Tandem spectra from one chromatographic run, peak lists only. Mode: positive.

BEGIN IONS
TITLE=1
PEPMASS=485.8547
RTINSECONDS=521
211.1351 100
232.1289 67
175.0908 46
85.0983 42
295.7076 41
474.8689 41
337.8161 37
177.1115 37
483.3452 37
270.9387 36
END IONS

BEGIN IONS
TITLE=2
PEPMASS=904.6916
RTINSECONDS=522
904.6968 100
133.0850 31
902.6339 23
177.1141 21
285.8198 19
672.8334 19
577.3792 18
648.6791 18
597.0280 18
147.0228 17
END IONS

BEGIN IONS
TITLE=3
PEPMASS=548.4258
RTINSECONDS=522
115.1121 100
185.1338 76
117.0924 67
233.1716 57
367.4461 45
243.1778 40
317.9303 40
175.1275 35
205.1816 35
270.2211 35
END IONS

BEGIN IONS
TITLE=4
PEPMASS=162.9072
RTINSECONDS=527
162.9049 100
99.9497 24
117.9992 21
END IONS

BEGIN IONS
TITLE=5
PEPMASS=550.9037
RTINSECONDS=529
115.1140 100
173.1540 77
550.8992 48
214.1553 40
231.2000 39
185.1355 37
542.3950 37
116.1138 32
243.1755 32
233.1756 31
END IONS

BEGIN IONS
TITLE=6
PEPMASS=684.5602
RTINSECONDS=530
684.5517 100
179.1486 57
227.2002 56
168.0393 54
133.0851 49
561.8915 49
675.4692 46
300.2983 45
640.5716 42
190.9060 41
END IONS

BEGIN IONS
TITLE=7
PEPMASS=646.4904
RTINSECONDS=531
646.4913 100
171.0159 59
444.8890 40
227.0067 38
281.9171 37
443.7660 32
484.6864 32
435.7371 31
560.2952 31
609.4721 29
END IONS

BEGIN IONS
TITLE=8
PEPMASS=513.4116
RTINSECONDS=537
431.0613 100
446.7073 95
283.8133 92
470.3737 86
140.0660 83
495.8808 78
297.8923 72
511.4059 68
216.9084 66
351.9099 66
END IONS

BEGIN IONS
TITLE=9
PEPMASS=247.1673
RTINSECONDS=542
124.0880 100
204.1462 55
176.1126 49
107.9688 42
90.9767 41
188.9924 36
175.1431 33
229.0965 33
191.9638 32
222.9934 30
END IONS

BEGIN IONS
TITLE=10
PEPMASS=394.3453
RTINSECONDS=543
394.3460 100
226.9533 36
90.9788 35
322.2495 30
158.9684 28
338.1631 26
323.1694 23
252.8292 21
326.8716 21
190.9023 20
END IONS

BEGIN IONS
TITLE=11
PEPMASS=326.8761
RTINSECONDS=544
90.9790 100
158.9632 53
302.9321 52
160.9647 47
238.8808 46
242.0074 45
261.9246 44
279.9048 44
162.9097 42
174.8592 41
END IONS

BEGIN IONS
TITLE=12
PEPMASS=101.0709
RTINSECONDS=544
101.0040 100
101.0710 61
101.1578 42
101.1199 36
END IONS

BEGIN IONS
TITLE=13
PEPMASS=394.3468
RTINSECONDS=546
394.3487 100
337.2679 40
226.9470 39
322.2435 39
207.1539 36
228.8980 36
250.1619 34
273.9374 34
152.0105 30
369.8314 28
END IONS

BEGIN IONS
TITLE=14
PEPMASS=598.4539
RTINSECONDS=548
115.1110 100
173.1554 95
241.2000 87
116.1172 65
231.1954 61
298.7384 60
233.1717 57
117.0905 52
175.1333 51
365.2957 42
END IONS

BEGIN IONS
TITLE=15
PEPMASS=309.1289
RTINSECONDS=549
309.1278 100
99.0455 70
174.9353 67
293.1930 60
243.9532 54
104.0837 52
151.0169 49
239.8934 45
267.0777 44
290.1883 42
END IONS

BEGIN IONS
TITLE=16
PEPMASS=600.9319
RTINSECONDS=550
173.1551 100
214.1529 57
117.0908 34
309.2287 33
231.1979 33
243.1790 31
115.1114 27
327.7630 27
233.1734 24
445.3198 22
END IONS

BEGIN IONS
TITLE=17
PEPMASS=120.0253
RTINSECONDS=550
108.5168 100
97.0064 54
END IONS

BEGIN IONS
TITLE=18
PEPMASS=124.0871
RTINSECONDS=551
124.0864 100
120.9913 8
END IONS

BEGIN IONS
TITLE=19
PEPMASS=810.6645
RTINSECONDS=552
145.1209 100
284.8152 51
706.9730 44
308.8258 41
146.1199 39
419.9644 39
607.3835 39
147.1237 36
365.8315 36
260.8923 35
END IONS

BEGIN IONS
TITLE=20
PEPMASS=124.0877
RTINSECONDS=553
124.0867 100
123.9835 19
124.1097 17
124.5774 4
END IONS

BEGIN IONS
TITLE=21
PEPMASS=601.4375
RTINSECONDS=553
115.1117 100
214.1557 88
116.1136 83
81.0345 74
173.1539 73
175.1306 69
189.1480 60
244.1890 54
429.2840 54
599.4547 54
END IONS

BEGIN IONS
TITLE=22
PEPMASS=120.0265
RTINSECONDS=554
99.5149 100
108.5208 57
109.0186 57
END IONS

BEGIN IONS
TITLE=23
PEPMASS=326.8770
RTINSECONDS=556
261.8972 100
243.8881 59
90.9752 56
325.1592 52
190.0187 48
233.8996 47
158.9681 44
147.0516 44
253.9047 41
109.1017 40
END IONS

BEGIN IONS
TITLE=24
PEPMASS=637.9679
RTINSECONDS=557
173.1539 100
637.9653 89
301.2193 60
243.1702 58
115.1126 46
231.1894 45
175.1326 38
243.2303 38
635.9849 38
272.1920 37
END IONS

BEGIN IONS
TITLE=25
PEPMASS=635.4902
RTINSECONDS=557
173.1524 100
243.1819 70
117.0912 61
115.1126 56
629.4498 51
231.1919 51
635.4899 50
327.7740 43
214.1503 43
356.7857 43
END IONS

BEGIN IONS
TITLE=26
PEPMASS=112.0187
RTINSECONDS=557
109.0165 100
112.0175 65
100.0094 55
97.0104 42
76.9325 22
END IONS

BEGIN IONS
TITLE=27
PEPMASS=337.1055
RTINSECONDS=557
337.1025 100
203.9048 27
90.9767 24
191.8977 23
270.8597 16
328.0800 15
329.1106 10
END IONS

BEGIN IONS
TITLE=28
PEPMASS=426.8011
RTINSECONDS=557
184.8928 100
90.9798 74
243.0288 72
252.8763 71
360.8489 71
284.8087 68
202.9012 67
186.8939 64
378.8235 62
151.0170 61
END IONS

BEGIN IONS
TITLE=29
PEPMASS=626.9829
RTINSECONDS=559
214.1544 100
115.1130 86
173.1531 84
270.2223 50
424.3232 42
446.7159 39
324.8475 39
365.2922 38
619.4472 38
117.0876 38
END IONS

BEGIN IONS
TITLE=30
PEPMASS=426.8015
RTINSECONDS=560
90.9798 100
425.2816 58
80.9488 51
312.8275 43
380.2840 42
310.8334 41
216.9221 39
184.9101 36
186.9784 33
252.8766 33
END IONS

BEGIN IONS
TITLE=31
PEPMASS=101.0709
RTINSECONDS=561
101.0691 100
END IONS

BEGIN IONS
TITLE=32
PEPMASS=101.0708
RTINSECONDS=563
101.0710 100
98.8754 13
END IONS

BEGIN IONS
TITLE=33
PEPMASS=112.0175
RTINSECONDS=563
99.5133 100
109.5137 57
108.5158 32
100.0153 31
100.5096 25
101.5079 22
110.0171 18
101.3417 10
99.1662 8
109.5339 6
END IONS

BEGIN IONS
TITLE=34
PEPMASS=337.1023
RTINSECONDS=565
101.0678 100
82.9462 92
190.9020 85
132.9821 79
184.8882 73
291.9553 69
198.8636 65
243.2458 35
269.0730 31
END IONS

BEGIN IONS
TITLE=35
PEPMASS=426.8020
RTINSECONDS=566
90.9796 100
162.9150 59
386.7382 57
379.8572 51
216.9522 47
252.8763 44
315.9692 44
321.8694 44
244.8389 39
310.8206 38
END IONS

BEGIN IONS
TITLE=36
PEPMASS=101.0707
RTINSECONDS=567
101.0730 100
83.3268 13
END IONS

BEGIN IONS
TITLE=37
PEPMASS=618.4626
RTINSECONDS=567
226.9517 100
585.8884 65
173.1569 61
351.2575 56
367.0914 54
108.0865 53
117.1025 49
259.1487 49
139.9390 45
556.5989 45
END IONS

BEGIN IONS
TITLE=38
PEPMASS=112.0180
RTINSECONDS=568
110.0165 100
109.0166 81
106.0195 60
END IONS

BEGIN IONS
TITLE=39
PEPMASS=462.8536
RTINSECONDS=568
90.9768 100
226.9516 78
460.1856 65
158.9659 61
352.7982 50
395.0156 48
176.9738 42
314.2439 40
340.8039 40
261.1112 39
END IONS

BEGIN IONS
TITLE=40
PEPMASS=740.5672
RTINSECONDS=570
117.0897 100
740.5636 99
607.6981 70
164.9130 55
452.7275 53
191.9033 52
427.7453 50
737.5697 50
193.1418 49
414.8760 49
END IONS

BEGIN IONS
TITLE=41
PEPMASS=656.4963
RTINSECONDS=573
115.1124 100
173.1536 88
175.1348 63
216.9279 46
214.1608 44
656.4940 42
231.1977 36
257.0060 31
185.1388 30
330.2406 27
END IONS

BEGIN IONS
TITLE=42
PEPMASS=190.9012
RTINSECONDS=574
110.0318 100
82.9498 89
104.0128 74
190.9021 68
167.9649 65
178.9016 49
END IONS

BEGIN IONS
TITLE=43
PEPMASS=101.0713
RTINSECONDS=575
101.0707 100
100.0890 89
END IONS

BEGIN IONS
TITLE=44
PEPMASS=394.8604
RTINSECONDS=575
90.9786 100
226.9517 75
322.2546 66
242.8503 52
209.1329 51
393.1844 51
145.0312 50
296.2888 46
268.8450 43
80.9469 42
END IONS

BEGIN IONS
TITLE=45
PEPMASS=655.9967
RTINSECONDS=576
173.1519 100
115.1111 68
117.0892 68
175.1337 65
231.1985 42
214.1561 38
174.1578 34
328.7719 28
500.3889 27
270.2228 27
END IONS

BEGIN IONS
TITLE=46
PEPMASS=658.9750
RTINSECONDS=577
115.1134 100
243.1757 57
117.0907 53
173.1549 47
214.1574 42
272.1987 34
298.7359 33
157.1214 26
231.1920 25
234.1754 24
END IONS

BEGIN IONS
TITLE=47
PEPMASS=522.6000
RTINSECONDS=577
522.5958 100
216.9243 32
184.8895 24
349.2673 21
381.3329 21
295.8989 19
499.0735 19
190.9080 18
520.5638 17
295.8681 17
END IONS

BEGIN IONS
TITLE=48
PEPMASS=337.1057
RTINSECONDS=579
337.1015 100
292.7067 67
132.9867 51
190.9077 44
292.8836 40
237.1917 38
267.0812 28
END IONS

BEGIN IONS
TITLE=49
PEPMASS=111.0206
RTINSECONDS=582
97.0065 100
END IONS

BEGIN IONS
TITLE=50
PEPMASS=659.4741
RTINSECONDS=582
173.1544 100
226.9467 60
76.0771 50
216.9261 41
426.2953 40
115.1096 39
214.1519 38
301.2196 38
243.1747 37
657.4916 37
END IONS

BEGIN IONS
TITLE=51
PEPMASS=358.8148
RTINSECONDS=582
190.9035 100
175.9572 65
163.0730 64
147.0131 58
86.0951 53
184.8881 50
213.1655 50
342.3103 50
136.9126 47
357.2069 47
END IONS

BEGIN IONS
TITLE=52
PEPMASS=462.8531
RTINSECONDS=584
90.9779 100
158.9634 92
226.9521 65
337.8671 56
461.2696 47
227.9607 45
451.8146 43
249.0472 42
227.9037 42
140.0732 41
END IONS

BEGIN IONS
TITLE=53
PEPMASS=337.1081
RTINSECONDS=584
337.1086 100
200.9748 42
200.9494 37
190.8987 32
167.9161 31
140.9026 30
181.9512 29
293.1832 29
309.2319 10
END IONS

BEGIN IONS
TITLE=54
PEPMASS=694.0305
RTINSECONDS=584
115.1139 100
231.1978 79
173.1558 73
101.0979 59
147.1047 57
214.1622 55
423.8445 55
175.1342 54
129.0526 50
356.7787 49
END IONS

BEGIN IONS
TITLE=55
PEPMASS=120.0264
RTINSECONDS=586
97.0085 100
98.0077 95
106.0161 92
111.0183 89
112.0186 82
END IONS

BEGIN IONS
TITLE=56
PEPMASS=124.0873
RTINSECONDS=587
124.0871 100
107.0660 6
END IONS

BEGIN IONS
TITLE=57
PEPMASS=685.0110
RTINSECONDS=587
173.1585 100
231.2017 70
214.1622 65
359.0275 59
269.7241 55
298.7405 53
185.1345 51
117.0926 48
157.8449 46
307.7444 46
END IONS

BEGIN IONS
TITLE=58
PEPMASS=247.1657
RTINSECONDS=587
247.1690 100
80.9487 62
107.9689 55
206.1347 49
124.0889 48
204.9937 42
189.1129 41
135.9675 37
130.9202 36
148.0925 31
END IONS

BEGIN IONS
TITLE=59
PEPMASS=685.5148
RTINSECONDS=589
214.1545 100
115.1122 81
269.7173 66
117.0978 53
285.0203 50
312.9729 46
173.1532 45
298.7370 45
434.7923 45
359.0302 43
END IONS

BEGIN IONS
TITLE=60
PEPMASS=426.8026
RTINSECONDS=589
90.9765 100
159.0635 72
301.1401 68
80.9541 66
297.2202 53
184.8883 53
401.7887 52
245.8511 49
148.9816 47
171.9951 47
END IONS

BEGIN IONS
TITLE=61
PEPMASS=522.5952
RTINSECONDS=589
522.5976 100
184.8875 41
204.2003 31
457.5495 31
129.0209 29
283.1272 28
159.9649 27
190.8993 25
226.9460 25
282.8797 25
END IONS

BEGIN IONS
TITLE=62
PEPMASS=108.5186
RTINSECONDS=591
99.5091 100
101.0099 85
END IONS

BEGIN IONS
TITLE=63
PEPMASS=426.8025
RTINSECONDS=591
184.8921 100
185.8894 83
425.2769 81
360.3093 80
190.0215 78
297.2168 72
378.8198 71
90.9771 68
244.9044 67
288.0084 62
END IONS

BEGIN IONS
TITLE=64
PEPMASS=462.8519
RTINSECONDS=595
158.9634 100
200.9547 82
90.9755 67
226.9552 44
449.3452 39
265.1938 27
242.9234 26
418.7963 26
326.8603 26
320.6686 24
END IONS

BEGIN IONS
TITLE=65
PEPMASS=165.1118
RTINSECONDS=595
124.0876 100
148.0866 70
165.1107 46
82.9443 34
125.1462 31
END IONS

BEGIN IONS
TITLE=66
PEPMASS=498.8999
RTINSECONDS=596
226.9523 100
158.9647 35
362.9279 26
430.9131 17
90.9759 16
473.2490 15
294.9423 14
82.8991 13
184.8881 11
234.8824 11
END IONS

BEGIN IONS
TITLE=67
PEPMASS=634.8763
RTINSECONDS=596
226.9515 100
362.9247 85
430.9149 79
498.9007 59
362.9562 44
158.9655 32
431.0154 30
230.1506 26
90.9766 22
294.9459 21
END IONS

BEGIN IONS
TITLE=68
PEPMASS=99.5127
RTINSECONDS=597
97.0093 100
88.0231 71
88.0048 35
98.0082 34
97.0295 31
89.0020 27
79.0168 15
80.9379 14
96.9125 13
76.9315 12
END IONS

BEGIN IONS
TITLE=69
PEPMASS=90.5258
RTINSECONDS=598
88.0229 100
79.0175 82
90.5258 24
88.5236 12
79.5188 10
87.5435 7
88.8541 4
88.4274 4
80.6199 4
88.1117 4
END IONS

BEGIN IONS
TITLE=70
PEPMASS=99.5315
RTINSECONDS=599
88.0231 100
97.0291 61
97.0092 51
88.0035 35
98.0089 29
79.0178 22
97.9780 12
81.0148 11
84.1198 10
96.0106 10
END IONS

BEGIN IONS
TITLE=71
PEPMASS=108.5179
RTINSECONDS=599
98.0128 100
90.9461 50
106.0152 37
96.0073 32
87.0057 29
107.0164 24
105.0126 21
95.0301 20
95.0117 20
98.0370 19
END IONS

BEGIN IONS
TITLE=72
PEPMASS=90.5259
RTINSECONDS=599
88.0234 100
79.0184 66
89.0228 10
78.9984 9
END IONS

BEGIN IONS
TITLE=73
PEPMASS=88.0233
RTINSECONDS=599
88.0230 100
86.4827 71
END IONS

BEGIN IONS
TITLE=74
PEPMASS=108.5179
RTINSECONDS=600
87.0046 100
90.9488 76
96.0100 75
98.0162 43
95.0150 35
86.0075 27
99.0144 27
77.9997 18
91.9503 18
86.0267 17
END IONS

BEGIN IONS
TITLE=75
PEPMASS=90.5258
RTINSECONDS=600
79.0189 100
88.0230 99
87.0045 38
87.9419 20
88.0482 7
END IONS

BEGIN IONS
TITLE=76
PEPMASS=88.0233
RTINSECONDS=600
79.0170 100
86.0046 87
76.9341 65
END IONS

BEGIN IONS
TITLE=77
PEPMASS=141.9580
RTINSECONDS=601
110.9615 100
129.9980 99
132.9873 97
124.9553 88
131.9751 88
128.9507 87
119.9766 85
141.9610 84
89.9631 78
103.0862 78
END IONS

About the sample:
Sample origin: Homo sapiens
Instrument: maXis
Material: skin swab, Armpit
Clinical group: healthy
Time: week 1.5
Method: C18 positive ESI, maXis Q-TOF
Treatment: no beauty products
Dataset: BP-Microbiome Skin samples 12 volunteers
